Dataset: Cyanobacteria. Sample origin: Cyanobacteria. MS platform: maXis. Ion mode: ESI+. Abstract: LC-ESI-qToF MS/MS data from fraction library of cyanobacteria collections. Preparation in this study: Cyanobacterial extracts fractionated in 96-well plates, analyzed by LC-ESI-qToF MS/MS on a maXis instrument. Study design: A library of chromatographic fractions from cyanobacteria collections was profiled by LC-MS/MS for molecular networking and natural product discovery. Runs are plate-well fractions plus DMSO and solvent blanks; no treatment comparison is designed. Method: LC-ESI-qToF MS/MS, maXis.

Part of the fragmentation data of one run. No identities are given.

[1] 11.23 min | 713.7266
# m/z	Abundance
289.189	810
305.182	219
431.282	175
460.397	999
461.398	243
678.472	258
694.595	648
695.601	331
710.584	699
711.590	484

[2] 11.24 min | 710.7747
# m/z	Abundance
144.102	273
289.186	847
460.399	999
461.404	536
678.472	243
694.467	313
694.597	859
695.603	378
708.439	233
708.547	330

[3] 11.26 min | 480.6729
# m/z	Abundance
184.094	759
194.096	510
226.248	614
228.268	489
240.266	614
254.286	593
259.275	541
367.757	531
441.285	853
464.519	999

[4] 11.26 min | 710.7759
# m/z	Abundance
111.045	170
178.013	296
289.190	340
387.293	181
460.398	752
678.472	246
694.595	999
695.593	309
707.450	174
707.535	330

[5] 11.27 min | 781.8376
# m/z	Abundance
236.150	152
498.376	343
500.391	457
718.464	168
762.623	999
763.628	323
778.599	168
779.510	415
779.565	164
779.615	153

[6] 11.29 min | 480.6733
# m/z	Abundance
172.114	654
226.252	559
254.286	809
256.298	999
317.103	511
335.726	535
464.518	559
466.438	535
478.304	571
478.356	523

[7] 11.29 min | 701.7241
# m/z	Abundance
226.951	497
387.299	972
403.286	296
430.912	999
459.318	505
532.263	263
599.442	472
669.465	432
698.488	375
699.474	269

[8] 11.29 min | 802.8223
# m/z	Abundance
226.951	355
486.382	224
522.587	230
699.553	464
715.546	999
716.549	934
734.463	227
765.633	230
798.639	286
799.634	246

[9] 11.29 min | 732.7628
# m/z	Abundance
420.216	782
492.234	365
494.566	594
632.346	294
645.506	999
646.514	370
647.522	717
658.542	354
728.609	266
729.604	347

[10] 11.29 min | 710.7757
# m/z	Abundance
178.013	215
387.298	201
445.299	205
460.398	999
461.400	420
678.470	262
694.596	404
695.596	328
707.537	189
708.508	210

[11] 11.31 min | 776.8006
# m/z	Abundance
482.377	244
498.379	424
500.391	231
673.537	237
689.528	462
690.526	324
762.622	999
763.624	439
764.636	189
773.565	342

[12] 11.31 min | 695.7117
# m/z	Abundance
311.289	258
387.295	233
399.297	999
400.305	467
523.217	212
599.436	265
672.136	219
692.445	536
692.604	219
693.451	324

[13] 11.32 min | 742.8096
# m/z	Abundance
469.276	999
474.418	703
519.297	566
640.523	476
675.428	719
708.610	602
724.610	492
739.608	455
740.509	523
740.608	465

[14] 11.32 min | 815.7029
# m/z	Abundance
111.043	171
379.210	200
489.310	162
613.441	188
629.439	999
713.528	229
716.509	199
747.498	396
748.504	211
813.515	248

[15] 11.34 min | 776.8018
# m/z	Abundance
464.371	151
465.382	162
498.379	342
500.392	313
588.495	152
601.448	295
673.539	218
689.531	492
762.624	999
763.624	312

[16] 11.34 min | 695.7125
# m/z	Abundance
158.963	515
399.298	999
415.294	656
416.299	593
420.897	364
599.445	837
666.474	442
691.430	416
692.445	635
693.535	453

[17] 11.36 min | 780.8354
# m/z	Abundance
480.368	128
482.376	131
498.379	261
500.391	315
762.625	999
763.631	424
764.631	176
776.599	109
777.603	220
778.611	226

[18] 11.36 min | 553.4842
# m/z	Abundance
175.153	70
497.280	999
498.284	356
499.286	88
550.624	307
550.696	87
551.268	117
551.360	154
551.552	69
551.630	140

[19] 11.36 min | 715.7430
# m/z	Abundance
420.216	564
445.304	999
460.401	385
471.343	419
611.441	482
649.433	309
686.493	318
695.604	350
712.603	407
713.542	794

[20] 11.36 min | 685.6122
# m/z	Abundance
226.951	249
319.272	318
373.288	332
387.297	433
445.302	999
544.367	309
571.408	281
642.476	258
683.441	760
683.517	378

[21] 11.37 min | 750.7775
# m/z	Abundance
460.403	999
498.377	260
709.380	502
712.384	228
720.617	509
736.609	698
737.612	326
747.499	435
748.525	340
748.583	265

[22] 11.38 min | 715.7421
# m/z	Abundance
445.304	999
446.311	366
462.406	158
612.439	168
649.458	175
687.507	170
694.594	364
711.596	198
712.604	614
713.543	615

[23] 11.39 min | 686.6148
# m/z	Abundance
231.185	353
373.281	439
387.299	627
477.296	530
585.422	999
586.426	347
612.626	378
684.429	633
684.536	402
684.691	347

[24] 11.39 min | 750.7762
# m/z	Abundance
460.399	881
461.405	261
494.573	364
709.377	999
711.385	269
720.613	465
736.610	898
737.609	500
747.505	469
747.863	539

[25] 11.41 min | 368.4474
# m/z	Abundance
259.320	56
282.315	999
283.323	145
301.176	71
308.333	128
324.323	75
326.342	759
327.345	289
328.346	62
366.368	92

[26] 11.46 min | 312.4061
# m/z	Abundance
113.058	534
158.969	561
163.110	602
175.000	629
226.944	602
242.145	657
243.081	643
243.943	999
251.160	561
279.246	766

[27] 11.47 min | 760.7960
# m/z	Abundance
226.949	462
391.316	619
478.383	654
658.366	794
677.530	999
697.489	502
744.618	660
757.527	724
758.488	514
758.589	759

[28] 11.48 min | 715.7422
# m/z	Abundance
447.904	491
459.314	643
461.417	553
646.405	559
695.596	751
696.587	666
711.586	728
712.603	632
713.424	559
713.538	999

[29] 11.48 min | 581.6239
# m/z	Abundance
137.139	405
142.938	521
144.931	376
145.101	449
231.175	376
536.571	999
539.305	427
578.629	463
579.349	521
579.462	456

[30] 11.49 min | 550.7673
# m/z	Abundance
142.938	625
171.113	723
199.143	544
211.157	504
216.235	479
262.253	504
340.362	633
548.434	999
548.643	479
548.846	609

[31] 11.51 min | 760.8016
# m/z	Abundance
226.950	666
391.320	851
407.313	747
475.402	629
657.443	999
659.454	651
671.531	836
673.533	592
677.540	629
758.425	562

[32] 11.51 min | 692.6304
# m/z	Abundance
168.968	234
226.949	318
413.275	999
518.254	242
520.264	514
523.263	242
647.630	247
690.437	673
690.520	339
690.778	405

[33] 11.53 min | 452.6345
# m/z	Abundance
254.282	999
260.028	675
320.881	783
323.237	662
408.065	675
413.266	729
431.392	662
450.308	662
450.476	850
450.785	837

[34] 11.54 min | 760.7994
# m/z	Abundance
125.938	561
522.590	561
575.434	999
603.423	593
657.536	609
659.513	599
671.520	582
673.539	967
738.613	753
757.558	518

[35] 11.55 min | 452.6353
# m/z	Abundance
226.963	888
265.139	944
266.092	999
309.118	925
313.309	925
338.345	944
387.217	944
412.260	851
413.234	907
450.303	925

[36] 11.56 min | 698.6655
# m/z	Abundance
224.983	384
226.951	896
311.299	454
430.915	470
566.885	999
599.436	481
695.428	562
695.547	405
696.490	464
696.529	805

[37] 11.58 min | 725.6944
# m/z	Abundance
162.115	429
334.239	530
421.268	778
460.397	681
550.293	521
638.476	477
685.439	999
686.439	460
710.594	495
723.496	813

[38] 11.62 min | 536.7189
# m/z	Abundance
202.176	408
254.286	962
267.216	583
284.296	999
285.306	562
294.201	452
317.174	430
445.371	430
494.528	459
534.383	452

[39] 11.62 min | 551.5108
# m/z	Abundance
105.070	221
126.883	251
133.101	340
142.937	999
268.300	225
335.234	229
464.216	242
509.553	285
548.574	242
549.419	336

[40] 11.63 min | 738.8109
# m/z	Abundance
430.916	240
460.399	359
461.401	208
474.414	999
640.512	432
708.611	548
720.612	380
721.612	402
722.630	216
736.601	278

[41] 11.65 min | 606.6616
# m/z	Abundance
252.277	522
286.245	478
287.125	469
312.320	469
510.451	486
590.422	699
599.951	451
603.435	928
604.417	557
604.463	999

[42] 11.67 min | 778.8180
# m/z	Abundance
461.333	537
494.567	419
500.392	853
501.400	470
514.376	419
561.410	537
562.412	446
762.624	999
775.589	557
776.596	798

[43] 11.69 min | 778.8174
# m/z	Abundance
226.955	203
236.148	227
482.385	189
514.377	211
522.599	341
689.533	213
762.622	593
775.523	205
775.578	610
776.597	999

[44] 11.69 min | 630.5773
# m/z	Abundance
138.145	360
158.961	466
226.951	732
362.927	945
375.244	380
430.911	393
597.858	380
599.372	380
627.438	500
628.456	999

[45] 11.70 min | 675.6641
# m/z	Abundance
158.965	565
570.449	663
589.461	631
657.483	557
672.422	573
673.419	573
673.521	999
673.615	582
673.665	524
675.669	532

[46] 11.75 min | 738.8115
# m/z	Abundance
162.111	257
460.400	507
474.414	999
640.520	378
641.521	281
708.612	514
709.615	250
720.610	457
721.620	248
736.621	257

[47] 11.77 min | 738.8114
# m/z	Abundance
460.398	657
474.416	999
626.510	229
640.510	335
641.520	172
708.615	494
720.616	218
721.624	199
724.613	240
736.603	232

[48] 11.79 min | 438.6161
# m/z	Abundance
214.258	766
223.077	666
229.244	999
243.283	866
283.308	666
289.175	699
315.155	699
326.868	732
371.164	732
436.178	983

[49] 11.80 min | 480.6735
# m/z	Abundance
106.953	982
166.168	728
226.948	796
238.261	999
259.291	745
315.154	931
425.741	897
441.301	779
448.241	897
478.344	847

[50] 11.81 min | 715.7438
# m/z	Abundance
317.218	243
401.312	999
402.316	178
403.319	79
417.305	117
473.333	353
474.331	83
529.395	96
571.437	93
572.451	81

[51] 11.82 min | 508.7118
# m/z	Abundance
257.273	725
274.136	767
285.290	643
373.160	684
429.339	684
500.865	835
505.527	657
506.427	643
506.564	999
508.715	629

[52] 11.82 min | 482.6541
# m/z	Abundance
212.880	121
226.249	155
228.274	80
254.286	224
296.337	92
371.828	92
441.228	92
441.288	103
465.509	142
480.550	999

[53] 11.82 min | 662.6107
# m/z	Abundance
97.103	481
137.078	451
175.076	436
226.952	436
538.599	451
594.502	406
618.410	526
659.477	488
660.417	999
660.545	571

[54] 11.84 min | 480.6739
# m/z	Abundance
195.115	666
236.133	579
240.269	641
254.285	999
259.278	543
345.213	555
367.418	531
441.308	543
464.523	617
465.524	777

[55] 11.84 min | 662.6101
# m/z	Abundance
161.993	281
396.207	441
432.206	287
436.217	420
598.519	276
599.080	298
659.529	337
660.424	999
660.514	348
660.928	298

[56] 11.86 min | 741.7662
# m/z	Abundance
317.220	674
427.329	542
460.401	458
474.416	756
708.614	292
709.613	236
720.608	258
721.624	247
724.610	483
739.521	999

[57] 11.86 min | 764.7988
# m/z	Abundance
427.252	504
463.342	374
464.370	747
547.386	353
561.412	713
575.424	999
588.457	441
630.419	659
677.534	462
761.602	558

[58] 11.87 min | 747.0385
# m/z	Abundance
428.337	231
469.283	219
475.421	358
645.551	226
661.540	787
676.455	351
709.377	641
709.610	427
743.622	999
744.620	690

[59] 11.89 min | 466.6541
# m/z	Abundance
158.965	812
197.132	931
226.954	677
254.279	999
348.165	762
386.180	694
427.211	694
440.227	694
463.768	914
464.288	745

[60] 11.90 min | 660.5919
# m/z	Abundance
122.096	857
226.949	687
330.244	553
394.190	732
422.274	964
445.381	508
501.227	562
657.367	696
658.375	999
658.496	508

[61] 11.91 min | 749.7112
# m/z	Abundance
469.279	252
494.559	290
661.535	474
709.383	999
710.382	388
711.381	486
712.384	318
746.617	333
746.851	471
747.848	297

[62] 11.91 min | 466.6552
# m/z	Abundance
135.001	367
159.969	418
215.253	376
243.246	401
259.112	350
280.781	359
330.262	384
407.185	376
463.808	367
464.519	999

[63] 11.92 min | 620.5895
# m/z	Abundance
306.215	573
333.233	520
334.240	551
340.354	593
389.283	604
441.246	573
604.434	718
617.476	562
618.413	999
618.486	802

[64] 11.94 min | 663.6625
# m/z	Abundance
158.963	578
226.952	493
359.259	353
362.926	421
421.266	453
437.205	313
576.465	999
660.423	574
661.454	405
661.549	301

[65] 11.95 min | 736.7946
# m/z	Abundance
226.951	564
227.965	585
460.400	625
494.567	809
639.470	850
640.470	999
708.616	802
720.614	551
733.449	619
733.567	721

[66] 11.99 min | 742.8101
# m/z	Abundance
427.325	400
460.398	849
474.412	999
475.412	441
626.494	527
639.466	627
708.609	599
724.608	947
725.613	372
740.518	746

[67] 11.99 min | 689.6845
# m/z	Abundance
417.269	530
435.279	628
602.467	886
620.434	938
621.435	938
655.463	500
686.432	484
687.169	545
687.521	538
687.556	999

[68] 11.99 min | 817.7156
# m/z	Abundance
226.951	181
389.233	154
495.290	198
629.441	253
749.512	999
750.517	399
813.593	323
814.603	140
815.501	157
815.592	138

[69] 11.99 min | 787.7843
# m/z	Abundance
158.966	440
226.944	288
230.994	316
473.335	999
474.341	306
490.328	302
563.465	319
587.402	251
769.565	261
786.044	251

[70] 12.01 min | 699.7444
# m/z	Abundance
158.965	184
226.950	301
294.942	135
362.925	194
401.312	999
402.316	219
430.914	388
498.897	198
566.890	156
697.545	133

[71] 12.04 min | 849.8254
# m/z	Abundance
111.043	504
137.097	495
226.949	999
248.139	533
510.594	553
645.434	892
665.444	504
811.456	524
815.065	582
847.518	553

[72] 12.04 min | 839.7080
# m/z	Abundance
226.951	594
362.927	173
430.912	168
566.897	292
583.246	248
615.490	186
775.538	269
837.481	999
837.553	248
837.593	248

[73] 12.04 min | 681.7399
# m/z	Abundance
150.127	533
218.915	742
288.208	485
315.172	514
403.224	533
472.375	514
579.504	504
678.521	618
679.445	999
679.596	713

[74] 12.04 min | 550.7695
# m/z	Abundance
163.150	436
176.079	421
262.066	376
326.285	421
503.274	383
508.542	518
509.538	586
546.907	383
548.335	473
548.520	999

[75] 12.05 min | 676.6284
# m/z	Abundance
137.071	285
237.085	319
239.126	296
294.927	285
421.295	354
489.386	285
673.463	459
673.511	482
674.438	999
674.511	796

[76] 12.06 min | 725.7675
# m/z	Abundance
427.331	549
443.322	704
444.327	229
460.399	216
474.414	413
475.419	369
685.441	386
708.614	999
723.501	517
723.584	190

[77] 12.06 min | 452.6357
# m/z	Abundance
129.071	742
162.977	758
216.238	661
254.288	709
265.151	999
365.125	758
365.163	677
413.270	919
416.747	886
450.750	951

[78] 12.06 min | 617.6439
# m/z	Abundance
124.003	239
262.246	222
300.268	201
375.343	230
387.255	256
389.276	999
521.386	205
582.414	235
599.493	222
615.451	218

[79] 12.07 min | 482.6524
# m/z	Abundance
229.276	184
242.306	116
254.280	135
269.899	106
293.205	93
464.512	120
479.401	87
480.404	98
480.473	115
480.546	999

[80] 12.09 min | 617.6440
# m/z	Abundance
226.950	279
321.176	216
371.258	232
389.275	999
390.286	478
604.425	216
614.341	309
615.454	369
615.531	209
615.581	229

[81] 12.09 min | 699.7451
# m/z	Abundance
158.963	238
226.950	222
362.923	113
401.313	599
402.313	140
430.911	213
445.296	123
499.908	99
632.428	195
697.546	999

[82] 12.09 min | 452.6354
# m/z	Abundance
153.049	803
226.946	744
227.148	803
242.284	881
254.281	822
258.298	999
334.218	862
372.961	783
406.394	940
421.869	960

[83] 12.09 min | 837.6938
# m/z	Abundance
226.952	999
227.960	225
291.188	250
362.924	209
430.909	320
566.886	336
632.407	216
702.859	362
775.533	285
776.533	225

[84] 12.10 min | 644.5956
# m/z	Abundance
146.119	379
327.223	400
374.234	365
580.460	648
602.531	379
607.394	400
641.453	827
641.525	386
642.412	999
642.474	448

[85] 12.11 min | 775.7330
# m/z	Abundance
239.233	151
243.079	132
313.274	270
494.565	176
497.309	999
498.309	391
514.371	137
519.293	530
520.295	183
636.412	136

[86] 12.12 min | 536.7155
# m/z	Abundance
113.130	521
270.315	489
284.293	999
351.395	510
492.531	595
507.308	542
533.406	765
533.849	542
534.465	797
534.571	648

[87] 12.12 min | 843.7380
# m/z	Abundance
497.309	288
585.448	80
642.418	79
775.529	999
776.534	441
777.545	142
839.489	124
840.494	146
841.503	84
841.691	109

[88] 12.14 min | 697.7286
# m/z	Abundance
226.950	142
401.313	999
402.319	290
430.911	219
441.308	199
442.314	132
488.427	167
695.454	142
695.487	126
695.568	192

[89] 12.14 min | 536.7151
# m/z	Abundance
109.886	563
121.101	454
267.265	481
284.296	781
340.354	709
396.136	527
481.042	472
493.551	481
533.161	481
534.431	999

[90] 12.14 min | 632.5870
# m/z	Abundance
133.064	172
158.965	406
158.983	200
226.951	959
362.930	999
430.913	656
498.890	315
618.453	212
630.440	222
630.548	194

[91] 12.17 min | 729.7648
# m/z	Abundance
415.329	310
474.412	255
664.456	252
665.449	199
686.432	180
708.616	231
725.582	220
726.579	242
727.506	999
728.010	958

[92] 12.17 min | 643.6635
# m/z	Abundance
280.275	367
283.262	405
387.303	573
415.301	448
640.441	999
640.556	346
640.951	686
641.447	286
641.562	454
641.951	362

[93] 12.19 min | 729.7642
# m/z	Abundance
415.332	169
460.396	155
474.411	242
664.452	323
685.433	187
708.610	287
709.620	174
726.603	168
727.505	999
728.006	967

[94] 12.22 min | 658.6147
# m/z	Abundance
288.329	584
330.250	691
446.342	999
494.558	691
521.159	606
521.408	563
588.509	552
620.424	606
621.441	552
656.553	871

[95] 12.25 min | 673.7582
# m/z	Abundance
116.072	576
158.963	482
435.289	999
572.471	500
606.522	388
607.402	512
613.492	400
669.966	459
671.489	464
671.555	405

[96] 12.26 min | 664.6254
# m/z	Abundance
226.952	857
362.927	408
396.221	353
397.218	316
438.236	339
498.894	385
661.448	908
662.447	861
662.495	999
662.744	422

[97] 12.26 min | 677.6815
# m/z	Abundance
128.035	541
132.991	614
435.280	570
466.530	999
607.399	664
608.517	502
674.432	832
675.452	631
675.515	916
675.571	536

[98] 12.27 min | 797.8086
# m/z	Abundance
226.952	869
499.347	634
500.394	626
501.394	634
515.349	723
660.442	512
664.456	999
713.539	544
762.633	536
795.581	764

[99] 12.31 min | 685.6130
# m/z	Abundance
417.270	298
443.342	293
444.321	464
445.321	558
602.477	414
620.429	861
621.432	293
621.451	392
683.427	999
683.555	613

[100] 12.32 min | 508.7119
# m/z	Abundance
111.045	736
175.100	697
222.120	670
226.952	999
257.263	604
312.296	683
343.750	618
371.166	710
506.525	986
506.564	867

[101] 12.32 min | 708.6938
# m/z	Abundance
439.206	183
460.390	127
495.265	999
496.269	368
551.326	537
552.328	236
607.390	129
644.427	217
663.452	666
664.456	471

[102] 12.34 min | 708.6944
# m/z	Abundance
439.203	314
440.207	139
495.266	999
496.270	345
551.328	670
552.327	117
607.391	196
663.457	991
664.455	358
665.459	103

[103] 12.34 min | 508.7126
# m/z	Abundance
199.093	699
232.742	766
285.334	782
342.862	816
363.804	866
395.677	932
408.097	832
484.382	766
506.346	999
506.524	932

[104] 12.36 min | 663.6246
# m/z	Abundance
383.138	222
384.146	139
430.918	129
439.201	423
440.205	179
495.267	999
496.273	374
607.392	179
660.446	208
661.508	355

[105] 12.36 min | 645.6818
# m/z	Abundance
371.165	121
373.282	999
374.289	371
380.386	175
492.203	117
507.035	124
629.090	131
642.447	231
643.459	149
643.505	166

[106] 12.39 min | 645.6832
# m/z	Abundance
135.059	124
141.962	109
369.298	124
373.281	999
374.289	297
586.351	105
607.393	120
637.483	107
643.560	126
643.698	113

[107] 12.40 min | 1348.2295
# m/z	Abundance
226.957	179
583.872	63
685.437	999
686.437	610
687.445	249
726.454	79
827.234	67
938.399	66
1057.107	63
1300.399	65

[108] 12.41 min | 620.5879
# m/z	Abundance
242.195	280
261.278	286
334.244	299
340.348	490
363.163	312
389.275	306
582.900	293
604.433	999
617.417	656
618.419	853

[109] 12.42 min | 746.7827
# m/z	Abundance
659.524	32
709.381	999
710.385	282
711.380	141
743.611	37

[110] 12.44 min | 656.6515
# m/z	Abundance
158.962	109
265.054	105
300.217	94
350.347	98
588.495	999
589.501	418
590.501	157
611.477	194
648.105	115
654.474	132

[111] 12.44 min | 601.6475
# m/z	Abundance
226.946	201
266.195	143
287.208	183
359.267	999
360.271	503
374.311	265
387.289	235
534.373	155
571.365	152
582.450	158

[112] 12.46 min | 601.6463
# m/z	Abundance
163.041	98
226.948	107
262.304	98
306.367	105
359.265	999
360.270	245
362.929	157
388.301	119
599.466	157
599.583	130

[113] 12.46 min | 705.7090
# m/z	Abundance
158.961	273
226.951	707
430.914	559
495.267	999
496.266	263
551.326	382
552.330	233
607.386	322
663.448	739
703.531	235

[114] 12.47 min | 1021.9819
# m/z	Abundance
101.044	851
158.961	887
245.117	924
277.215	851
361.225	943
362.240	962
364.243	943
711.880	851
749.515	999
888.536	869

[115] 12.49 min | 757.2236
# m/z	Abundance
226.952	426
460.395	573
579.492	651
686.436	426
712.376	999
713.385	745
722.621	426
754.585	479
755.520	344
755.567	377

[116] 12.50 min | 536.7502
# m/z	Abundance
270.316	999
282.312	479
284.299	439
318.792	619
404.811	450
466.253	460
504.265	479
518.546	489
533.840	489
534.559	649

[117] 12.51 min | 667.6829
# m/z	Abundance
159.006	126
227.011	488
363.022	154
387.396	128
431.019	215
664.624	520
665.611	192
665.691	176
665.763	131
667.681	999
